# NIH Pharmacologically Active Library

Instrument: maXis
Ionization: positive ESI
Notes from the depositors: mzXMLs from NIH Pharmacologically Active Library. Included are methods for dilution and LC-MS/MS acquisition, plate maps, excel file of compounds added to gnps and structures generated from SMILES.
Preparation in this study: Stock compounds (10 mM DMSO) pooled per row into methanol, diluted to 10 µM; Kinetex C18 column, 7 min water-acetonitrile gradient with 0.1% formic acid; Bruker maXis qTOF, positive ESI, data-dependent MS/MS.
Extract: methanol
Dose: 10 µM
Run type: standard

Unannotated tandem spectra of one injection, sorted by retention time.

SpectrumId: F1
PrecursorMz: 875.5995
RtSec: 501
mz: [875.589,874.099,873.660,873.626,872.595,816.537,592.320,488.306,379.170,324.119,323.112,305.102,295.126,288.096,278.121,267.126,259.099,249.110,245.081,231.908,221.082,187.074]
abundance: [999,198,219,250,257,205,209,215,243,322,667,352,209,270,195,198,459,202,308,222,229,192]

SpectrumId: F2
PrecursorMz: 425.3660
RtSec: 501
mz: [423.376,423.319,423.198,407.298,394.283,393.201,391.262,367.173,286.168,237.114,226.119,213.079,199.134,187.063,163.147,132.076,131.088,126.987,120.083,111.119,109.097,93.073]
abundance: [607,910,544,506,607,620,999,506,544,645,518,594,531,544,683,493,607,569,607,620,493,594]

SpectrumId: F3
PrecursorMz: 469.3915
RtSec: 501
mz: [469.386,466.438,456.391,430.323,427.275,388.307,350.141,346.378,301.824,273.217,267.081,249.805,239.122,227.828,206.017,175.061,172.104,159.120,137.138,129.987,123.090,121.104]
abundance: [999,134,144,134,131,131,144,134,144,138,144,134,128,138,138,128,131,154,144,134,187,147]

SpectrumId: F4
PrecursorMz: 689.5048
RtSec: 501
mz: [687.457,633.417,632.420,631.421,628.448,579.381,579.309,578.371,577.371,516.334,467.261,465.254,459.267,305.173,270.105,269.104,251.091,233.078,223.099,205.084,187.078,161.097]
abundance: [307,251,529,565,457,359,304,519,781,356,304,999,523,274,281,927,986,493,255,803,258,343]

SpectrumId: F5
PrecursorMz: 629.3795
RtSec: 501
mz: [629.371,627.480,627.448,627.350,627.315,626.537,614.608,584.537,584.440,577.867,568.158,555.294,551.324,518.358,380.747,353.067,343.030,241.285,226.946,184.892,121.938,108.082]
abundance: [999,77,82,75,85,73,73,73,73,80,94,73,73,90,85,82,70,99,73,106,70,114]

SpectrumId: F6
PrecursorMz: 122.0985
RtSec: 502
mz: [120.083,108.080,107.074,106.062,104.043,92.053,49.910]
abundance: [235,287,999,712,235,255,229]

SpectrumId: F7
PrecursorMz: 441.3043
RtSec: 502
mz: [439.316,438.495,438.383,438.328,407.380,393.300,349.288,334.266,315.147,313.145,307.284,292.101,287.081,199.156,184.889,172.867,162.091,157.075,145.071,143.091,111.022,107.088]
abundance: [513,434,460,999,526,526,460,513,565,736,460,592,460,631,487,473,670,565,657,592,631,578]

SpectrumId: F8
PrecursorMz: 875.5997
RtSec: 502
mz: [873.619,864.109,790.559,730.824,568.363,509.339,475.244,362.167,323.110,313.152,305.100,288.102,287.091,277.109,260.090,259.095,249.308,245.085,241.088,231.098,222.081,221.079]
abundance: [366,257,319,285,262,371,300,371,300,257,333,257,409,309,333,999,266,666,385,390,338,371]

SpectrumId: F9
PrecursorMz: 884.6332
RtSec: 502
mz: [884.626,881.583,852.657,825.597,824.595,774.530,713.487,713.399,712.470,600.348,380.219,374.158,366.098,318.184,301.161,286.144,284.161,219.061,175.066,122.103,115.077,109.064]
abundance: [999,184,164,152,196,164,181,205,363,187,149,369,149,161,166,172,214,146,152,187,164,161]

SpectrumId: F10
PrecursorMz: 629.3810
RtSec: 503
mz: [629.374,627.380,626.385,589.634,555.083,497.280,471.325,406.229,369.201,324.305,313.198,299.260,299.071,284.823,283.059,256.034,244.175,236.982,228.156,227.123,226.048,163.112]
abundance: [999,82,103,74,75,123,74,74,74,75,84,85,84,75,72,97,69,74,69,79,85,77]

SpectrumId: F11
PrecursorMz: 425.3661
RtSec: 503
mz: [423.325,418.234,409.278,408.294,407.294,393.276,392.268,391.259,379.265,365.240,353.243,338.225,334.088,323.224,313.293,308.793,270.225,263.134,202.083,163.089,108.054,107.086]
abundance: [999,54,67,100,194,149,125,122,55,76,57,71,59,53,67,73,64,57,53,63,51,51]

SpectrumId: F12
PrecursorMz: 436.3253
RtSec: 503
mz: [436.321,421.295,420.292,408.284,407.274,406.276,404.255,391.253,382.268,381.260,380.256,379.266,378.251,366.228,365.235,364.229,363.252,351.215,325.195,324.199,259.886,151.977]
abundance: [999,42,83,17,21,49,19,18,29,63,183,17,17,17,32,37,19,18,25,37,17,20]

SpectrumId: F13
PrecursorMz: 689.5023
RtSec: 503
mz: [687.450,686.470,686.440,685.425,629.446,628.437,577.367,519.296,516.326,466.246,465.246,404.210,353.125,308.138,269.105,262.134,251.091,223.100,205.082,189.095,187.079,149.046]
abundance: [329,214,298,295,214,310,999,208,202,214,555,199,251,282,391,208,928,385,410,220,540,314]

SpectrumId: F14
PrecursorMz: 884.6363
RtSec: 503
mz: [881.636,826.592,824.606,765.665,714.485,712.486,712.446,600.352,437.229,374.156,373.346,356.178,356.148,346.169,334.182,329.151,328.152,282.144,279.092,217.083,167.055,122.099]
abundance: [478,606,546,435,487,999,708,615,546,759,452,487,452,939,418,632,666,649,640,478,410,410]

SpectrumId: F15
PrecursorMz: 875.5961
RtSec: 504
mz: [874.081,873.631,873.579,813.581,760.755,591.310,545.326,323.112,313.896,306.100,305.104,287.098,277.108,259.095,245.081,231.101,221.084,211.093,189.091,181.081,130.012,128.108]
abundance: [576,546,488,482,335,358,347,999,376,570,629,482,394,347,347,770,505,364,329,353,347,358]

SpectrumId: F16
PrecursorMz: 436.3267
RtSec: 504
mz: [429.873,421.292,420.286,415.158,411.245,407.285,406.277,395.292,381.267,380.260,378.239,367.234,365.224,364.226,352.220,351.220,285.761,268.132,247.880,200.972,134.106,64.917]
abundance: [185,630,892,169,221,182,380,162,360,999,230,162,247,513,188,853,159,178,178,185,195,159]

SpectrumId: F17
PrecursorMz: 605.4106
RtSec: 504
mz: [605.403,603.458,603.441,603.393,602.447,546.386,545.372,496.260,494.276,493.277,433.252,383.144,382.150,327.089,321.125,267.002,239.097,226.077,225.074,207.067,179.069,151.076]
abundance: [999,89,97,88,91,145,141,62,137,279,118,69,61,66,121,61,65,102,322,62,108,86]

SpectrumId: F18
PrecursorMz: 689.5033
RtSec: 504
mz: [689.494,687.492,686.447,686.435,635.454,629.455,628.456,578.367,577.368,516.327,466.259,465.243,447.238,404.201,309.151,308.148,301.872,269.097,251.093,244.137,233.080,216.139]
abundance: [999,108,91,92,79,102,200,107,263,92,110,218,89,95,94,122,87,132,163,119,127,78]

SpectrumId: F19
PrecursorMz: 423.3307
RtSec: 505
mz: [421.325,420.423,407.289,406.907,377.250,368.295,367.241,365.247,342.021,327.186,324.148,323.231,321.130,289.145,287.263,246.207,226.949,211.145,173.081,145.069,107.067,57.922]
abundance: [226,237,999,221,273,252,288,216,252,216,221,211,278,288,232,283,221,263,345,252,252,273]

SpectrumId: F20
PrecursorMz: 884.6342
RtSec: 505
mz: [826.588,825.626,824.599,713.947,713.484,712.452,662.900,601.357,600.353,535.379,488.224,392.169,357.151,328.149,313.201,301.105,284.158,283.163,282.139,272.195,272.162,264.142]
abundance: [442,620,449,418,689,403,426,999,774,418,790,410,442,953,434,449,666,434,550,403,442,418]

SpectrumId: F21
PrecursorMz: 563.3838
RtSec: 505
mz: [563.376,561.367,560.402,523.441,523.395,523.329,507.243,449.209,358.194,352.386,315.166,313.205,259.245,236.985,226.950,177.135,150.132,147.815,129.987,121.111,108.081,96.091]
abundance: [999,135,132,132,132,200,122,163,150,128,147,132,163,153,320,141,153,132,172,122,153,163]

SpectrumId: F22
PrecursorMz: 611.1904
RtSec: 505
mz: [609.511,418.995,402.978,400.986,357.066,356.075,355.068,326.961,299.061,287.005,286.015,285.010,283.025,281.051,268.985,267.997,266.998,239.092,221.080,167.055,149.044,147.068]
abundance: [233,393,228,532,256,236,999,228,535,262,336,988,225,444,288,421,532,347,652,222,800,572]

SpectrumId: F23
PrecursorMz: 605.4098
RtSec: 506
mz: [605.402,603.414,546.387,545.382,494.282,493.274,434.262,433.254,377.188,355.067,321.131,266.999,225.076,208.069,207.066,197.082,190.060,189.055,179.069,161.059,151.074,133.066]
abundance: [999,123,84,485,156,202,87,239,84,91,156,90,746,83,420,109,83,238,541,577,157,221]

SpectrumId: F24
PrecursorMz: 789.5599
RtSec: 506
mz: [789.549,787.594,786.581,730.527,729.523,677.419,617.402,506.275,505.275,297.098,280.087,279.086,261.076,251.089,235.092,234.086,233.081,217.085,215.072,207.100,205.090,189.092]
abundance: [999,147,98,100,119,73,170,70,113,120,109,386,145,66,108,70,205,68,73,108,130,58]

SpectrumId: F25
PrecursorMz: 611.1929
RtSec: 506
mz: [419.985,418.995,400.985,357.067,356.072,355.071,344.963,299.064,286.010,285.007,282.053,281.049,267.000,240.094,239.097,223.059,222.089,221.084,167.051,149.045,148.069,147.066]
abundance: [350,282,593,442,999,955,353,528,362,782,290,715,673,279,875,276,344,996,377,792,347,465]

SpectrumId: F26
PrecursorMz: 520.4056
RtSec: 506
mz: [518.355,517.383,373.951,270.308,264.971,263.706,258.259,251.149,250.147,232.129,209.120,208.136,199.067,191.106,190.124,163.114,149.096,146.107,135.119,117.127,102.095,96.037]
abundance: [237,302,223,237,237,265,228,418,999,386,274,335,228,265,223,613,232,218,390,232,265,228]

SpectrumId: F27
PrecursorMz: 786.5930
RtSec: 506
mz: [786.587,784.597,729.525,677.423,674.464,617.402,562.335,505.282,353.158,305.168,297.096,279.087,261.073,251.093,235.098,233.082,217.085,215.070,207.101,205.092,190.093,189.090]
abundance: [451,131,242,160,261,270,309,174,220,155,331,999,396,180,146,406,163,222,136,156,115,115]

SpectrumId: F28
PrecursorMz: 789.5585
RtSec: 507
mz: [789.551,787.604,786.574,730.530,729.521,677.432,618.404,617.404,565.292,505.277,297.094,289.147,280.083,279.086,261.075,251.091,233.081,215.069,207.103,205.086,189.092,187.074]
abundance: [999,119,82,162,129,133,58,147,70,71,111,57,56,378,108,121,211,96,89,107,56,121]

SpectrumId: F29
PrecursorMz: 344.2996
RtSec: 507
mz: [344.295,330.272,329.266,328.265,327.266,315.254,314.246,301.237,289.237,288.145,258.186,245.186,244.174,239.129,233.171,230.156,199.126,192.818,182.803,174.023,135.078,119.004]
abundance: [999,59,200,457,36,36,105,32,36,33,50,68,90,36,34,78,32,33,32,32,36,38]

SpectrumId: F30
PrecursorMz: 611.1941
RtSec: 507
mz: [418.992,415.033,402.978,400.986,357.067,356.073,355.071,346.974,300.060,299.059,286.008,285.012,282.049,281.049,268.997,267.000,241.093,239.093,222.084,221.088,149.044,147.066]
abundance: [188,180,171,212,237,201,999,139,339,609,187,527,196,293,144,471,131,294,137,439,394,134]

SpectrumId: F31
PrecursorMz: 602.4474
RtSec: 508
mz: [602.440,600.419,599.494,582.792,546.398,546.364,545.376,494.272,493.281,491.320,474.373,434.261,433.264,299.149,234.148,225.077,225.026,207.064,197.077,189.052,179.070,161.062]
abundance: [266,175,117,103,135,174,609,96,420,163,96,204,337,126,97,999,101,331,126,285,285,430]

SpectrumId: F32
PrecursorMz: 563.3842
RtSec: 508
mz: [561.495,561.389,560.443,560.390,525.431,523.392,465.674,449.233,427.246,393.164,393.040,366.148,363.165,337.096,281.301,261.069,237.121,213.108,190.163,158.962,147.112,59.992]
abundance: [436,999,436,472,527,454,481,627,472,690,518,399,600,399,418,427,636,399,472,663,391,563]

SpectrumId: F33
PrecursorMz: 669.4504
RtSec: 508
mz: [667.627,667.549,667.115,666.913,666.750,653.185,630.381,619.385,600.442,584.567,558.366,497.280,496.002,471.724,446.259,393.162,360.035,351.192,311.296,291.126,211.062,149.050]
abundance: [787,878,681,878,727,636,666,681,999,818,939,742,696,742,893,712,636,712,621,621,924,681]

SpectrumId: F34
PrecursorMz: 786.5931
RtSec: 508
mz: [786.585,730.526,729.527,677.427,617.409,562.334,505.273,491.221,393.156,353.161,300.161,297.098,280.092,279.086,261.073,251.090,234.089,233.080,217.086,207.103,189.093,187.076]
abundance: [824,245,284,356,403,182,363,174,196,207,224,403,195,999,473,324,221,501,177,408,310,188]

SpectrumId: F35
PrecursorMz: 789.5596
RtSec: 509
mz: [787.539,786.578,786.519,730.519,729.526,677.412,618.403,617.404,565.294,505.276,417.304,297.096,279.084,261.076,251.093,235.101,234.084,233.082,227.145,215.066,207.105,205.085]
abundance: [225,353,285,270,612,182,217,431,173,211,185,511,999,596,257,174,184,606,170,173,262,305]

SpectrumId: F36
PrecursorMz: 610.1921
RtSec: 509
mz: [419.001,415.041,402.978,356.069,355.071,345.981,344.973,299.062,287.009,286.010,285.009,283.042,282.046,281.051,267.997,267.000,239.095,221.086,207.032,167.055,149.045,147.065]
abundance: [203,274,190,597,999,228,243,511,188,198,742,257,201,606,241,516,329,967,236,225,613,493]

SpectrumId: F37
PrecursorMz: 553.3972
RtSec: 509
mz: [551.416,551.374,550.621,533.451,513.232,481.412,471.239,465.265,382.979,355.063,351.800,339.306,306.743,301.063,298.337,296.330,292.158,229.053,224.906,197.139,187.145,174.128]
abundance: [531,999,621,369,360,378,360,360,387,450,423,396,405,441,369,423,423,396,369,351,414,351]

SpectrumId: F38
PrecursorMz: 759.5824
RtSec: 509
mz: [759.572,758.017,757.528,756.533,740.216,648.457,647.446,585.395,584.404,535.313,526.354,502.324,425.695,424.203,423.197,405.196,294.931,281.040,261.068,244.131,227.036,200.129]
abundance: [999,127,183,262,81,109,202,81,105,124,73,89,82,143,94,101,72,111,72,73,72,81]

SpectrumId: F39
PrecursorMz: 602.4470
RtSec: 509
mz: [602.444,600.449,600.403,545.378,531.508,493.276,492.326,491.314,490.308,489.299,302.813,264.012,225.075,207.064,206.229,197.073,190.990,189.057,181.088,179.066,161.061,117.094]
abundance: [999,225,249,474,202,257,272,303,350,194,190,222,618,435,187,210,218,183,202,397,268,190]

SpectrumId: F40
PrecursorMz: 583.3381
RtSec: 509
mz: [583.332,581.369,581.269,579.466,540.285,539.322,498.281,497.276,448.753,412.147,377.136,341.311,323.209,301.177,226.953,225.079,210.131,185.122,175.082,142.062,133.101,108.077]
abundance: [691,657,818,275,275,483,577,999,261,288,302,362,275,282,315,349,288,268,295,248,282,261]

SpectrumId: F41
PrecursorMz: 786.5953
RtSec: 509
mz: [784.565,730.536,729.526,677.423,674.458,617.408,565.301,560.316,554.342,505.278,417.303,346.171,328.150,297.096,280.088,279.087,261.076,233.081,215.066,205.087,188.076,122.103]
abundance: [141,207,435,147,127,341,124,136,196,119,128,163,143,227,152,999,393,579,165,163,156,137]

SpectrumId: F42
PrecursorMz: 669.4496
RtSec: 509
mz: [669.446,667.761,618.423,587.408,559.393,558.373,475.118,446.262,442.300,438.799,397.241,357.061,340.374,287.152,251.964,226.946,200.098,175.124,173.118,166.091,153.869,108.079]
abundance: [999,216,227,216,494,711,263,242,227,237,345,252,216,216,232,232,283,227,304,232,263,304]

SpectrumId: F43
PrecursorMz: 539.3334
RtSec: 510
mz: [537.388,537.333,500.141,499.286,498.348,498.281,497.389,497.280,445.660,443.218,442.220,441.214,425.223,385.149,306.353,250.132,242.096,228.153,214.056,213.169,130.990,109.097]
abundance: [45,68,41,57,45,330,60,999,60,45,157,254,56,55,43,39,45,40,43,39,39,39]

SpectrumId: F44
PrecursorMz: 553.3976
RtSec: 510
mz: [553.390,551.625,551.403,551.352,550.637,547.196,535.269,532.473,479.257,477.494,416.335,408.357,357.279,304.145,298.345,238.077,199.089,186.087,181.043,122.098,105.067,55.958]
abundance: [999,316,223,262,147,140,151,137,137,147,137,133,147,133,183,140,137,151,172,137,190,212]

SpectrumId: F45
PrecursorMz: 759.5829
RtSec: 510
mz: [757.964,757.546,756.528,743.724,713.596,690.490,648.452,647.454,644.400,612.908,603.474,535.319,423.201,360.131,320.151,286.013,244.169,239.089,235.157,158.966,154.049,151.104]
abundance: [409,999,954,447,447,394,575,954,977,424,394,817,515,507,469,401,659,469,416,560,394,454]

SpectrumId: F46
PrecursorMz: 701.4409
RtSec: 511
mz: [701.431,699.483,641.436,528.328,497.252,462.284,434.287,388.285,350.161,323.164,322.163,320.147,304.152,286.142,263.129,258.147,256.127,245.115,226.946,217.123,190.123,176.110]
abundance: [867,204,256,285,198,539,415,230,626,304,999,240,856,462,211,407,196,732,338,275,571,264]

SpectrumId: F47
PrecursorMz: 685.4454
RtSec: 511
mz: [683.446,682.521,577.357,547.792,526.674,519.396,519.357,465.250,419.020,409.154,400.720,359.022,355.057,342.747,341.004,335.227,266.993,225.040,195.063,194.055,149.071,129.994]
abundance: [999,590,818,514,590,504,542,980,533,495,504,733,713,523,485,523,485,647,485,733,656,495]

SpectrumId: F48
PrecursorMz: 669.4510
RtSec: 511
mz: [664.417,636.857,584.903,559.378,558.367,549.335,517.126,515.276,473.328,446.243,428.251,371.246,363.217,334.128,311.296,298.926,238.157,226.964,221.084,150.133,124.050,117.097]
abundance: [376,367,435,871,999,359,410,367,418,896,410,418,478,401,495,384,342,367,342,973,427,581]

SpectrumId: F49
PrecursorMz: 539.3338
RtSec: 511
mz: [537.396,537.332,499.279,498.332,498.283,497.394,497.280,467.475,443.215,442.221,441.215,385.151,381.793,303.143,298.280,251.046,241.137,221.063,195.119,151.090,137.138,130.999]
abundance: [110,94,70,50,319,62,999,57,89,140,242,105,70,51,54,59,52,50,49,55,50,50]

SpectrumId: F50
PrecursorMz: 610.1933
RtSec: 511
mz: [415.036,400.984,357.068,356.076,355.073,344.975,326.967,299.063,286.011,285.011,282.048,281.052,267.995,266.998,240.098,239.094,222.090,221.086,207.031,150.041,149.045,147.065]
abundance: [215,315,216,441,999,278,209,449,253,709,262,490,173,537,180,483,294,573,198,170,448,644]

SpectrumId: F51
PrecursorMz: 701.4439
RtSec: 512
mz: [640.449,528.329,480.298,462.282,435.298,434.292,350.162,323.169,322.162,321.148,320.148,305.158,304.154,286.143,276.159,274.143,256.132,245.119,227.106,226.128,207.134,199.101]
abundance: [242,430,237,416,256,571,522,261,999,261,370,370,708,705,253,348,234,411,337,250,234,302]

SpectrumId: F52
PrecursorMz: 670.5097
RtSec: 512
mz: [670.502,668.596,668.439,667.421,666.477,642.814,577.749,561.357,558.372,492.048,447.255,446.253,429.251,428.715,402.260,372.279,334.133,318.078,265.970,197.993,158.965,151.972]
abundance: [999,145,161,226,145,148,151,158,477,145,216,290,151,148,190,148,145,171,161,168,164,190]

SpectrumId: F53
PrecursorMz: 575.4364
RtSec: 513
mz: [573.503,573.386,573.317,510.665,508.230,467.169,465.317,464.310,463.301,404.982,372.874,353.183,352.181,351.174,333.174,309.990,284.333,270.782,251.939,214.242,148.884,119.086]
abundance: [114,164,97,91,88,91,158,502,999,91,103,142,140,334,110,103,95,86,88,86,93,101]

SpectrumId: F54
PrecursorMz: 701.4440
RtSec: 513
mz: [640.446,588.347,528.358,528.318,479.260,462.275,434.286,417.196,350.163,322.159,321.148,320.151,317.172,304.153,286.143,276.161,257.142,229.131,228.140,226.958,190.118,158.964]
abundance: [269,188,289,258,194,452,359,185,662,651,241,278,219,216,999,182,208,191,185,253,390,182]

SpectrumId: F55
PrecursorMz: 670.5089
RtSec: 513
mz: [670.500,668.080,667.767,632.880,612.351,559.544,559.385,558.381,512.659,447.253,446.254,376.897,350.733,334.131,311.285,256.863,234.205,217.074,205.161,175.947,171.055,102.059]
abundance: [999,85,83,94,86,113,138,392,96,106,183,110,138,156,102,88,86,94,119,85,92,88]

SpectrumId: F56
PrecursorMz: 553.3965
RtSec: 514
mz: [551.442,551.433,551.368,385.226,369.193,315.124,313.176,299.332,255.197,243.140,227.210,181.087,181.051,171.061,170.928,169.173,159.116,157.103,129.983,109.064,102.061,87.940]
abundance: [465,256,999,230,262,267,641,235,240,230,240,305,262,224,230,235,283,278,230,460,240,283]

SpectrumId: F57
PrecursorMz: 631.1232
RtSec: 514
mz: [629.498,629.435,629.301,628.891,627.385,614.470,594.050,583.844,551.390,483.340,445.445,411.250,362.940,296.190,295.184,279.168,268.957,242.948,217.171,204.093,158.959,138.100]
abundance: [999,405,349,349,368,386,405,424,405,339,415,339,396,490,377,377,349,339,339,415,405,424]

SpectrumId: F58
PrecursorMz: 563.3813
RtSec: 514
mz: [563.377,561.705,561.519,561.391,551.427,525.428,521.396,515.679,450.232,402.287,380.242,370.211,284.054,257.144,226.951,221.013,217.110,209.128,189.165,175.138,158.959,109.105]
abundance: [999,141,171,427,141,124,150,130,121,127,130,118,147,133,127,130,150,136,159,159,203,115]

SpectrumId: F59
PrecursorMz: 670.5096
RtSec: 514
mz: [668.773,668.269,667.456,648.774,559.377,558.374,558.280,533.004,524.679,514.259,499.410,446.248,418.921,352.247,335.126,316.924,226.952,215.084,123.006,118.954,111.957,106.946]
abundance: [355,290,260,248,319,822,266,337,272,284,272,999,266,278,307,272,337,290,254,248,243,284]

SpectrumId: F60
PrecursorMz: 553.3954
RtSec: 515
mz: [551.369,550.602,473.357,471.264,443.330,328.284,314.185,313.180,310.273,298.334,226.158,200.143,199.055,181.050,177.025,156.843,153.055,139.069,137.061,135.115,110.061,109.065]
abundance: [999,428,318,311,272,266,474,396,298,409,272,305,292,986,285,305,545,311,642,285,285,928]

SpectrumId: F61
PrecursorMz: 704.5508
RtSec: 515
mz: [702.458,702.431,701.437,592.404,591.382,589.349,479.258,462.298,434.285,416.221,388.267,350.159,322.164,304.151,287.157,286.145,276.159,246.150,245.131,217.130,190.120,122.099]
abundance: [638,520,828,426,444,402,692,467,993,420,396,579,999,833,503,384,396,550,444,402,438,467]

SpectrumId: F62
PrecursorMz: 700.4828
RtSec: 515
mz: [640.448,592.371,591.390,588.352,528.324,480.279,479.271,475.347,472.266,462.277,460.272,436.259,434.281,416.196,350.151,322.160,304.154,274.147,235.064,190.128,163.109,156.988]
abundance: [655,428,999,448,480,363,720,357,551,551,396,357,396,441,701,448,512,480,402,571,350,350]

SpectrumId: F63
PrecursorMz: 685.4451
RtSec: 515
mz: [683.402,664.452,650.367,577.376,575.419,553.882,536.424,531.053,520.369,519.355,511.433,511.357,504.811,371.203,353.126,297.204,264.161,247.172,236.054,207.038,158.972,147.067]
abundance: [670,544,557,873,721,518,518,531,999,746,518,607,531,607,582,633,658,683,595,569,696,582]
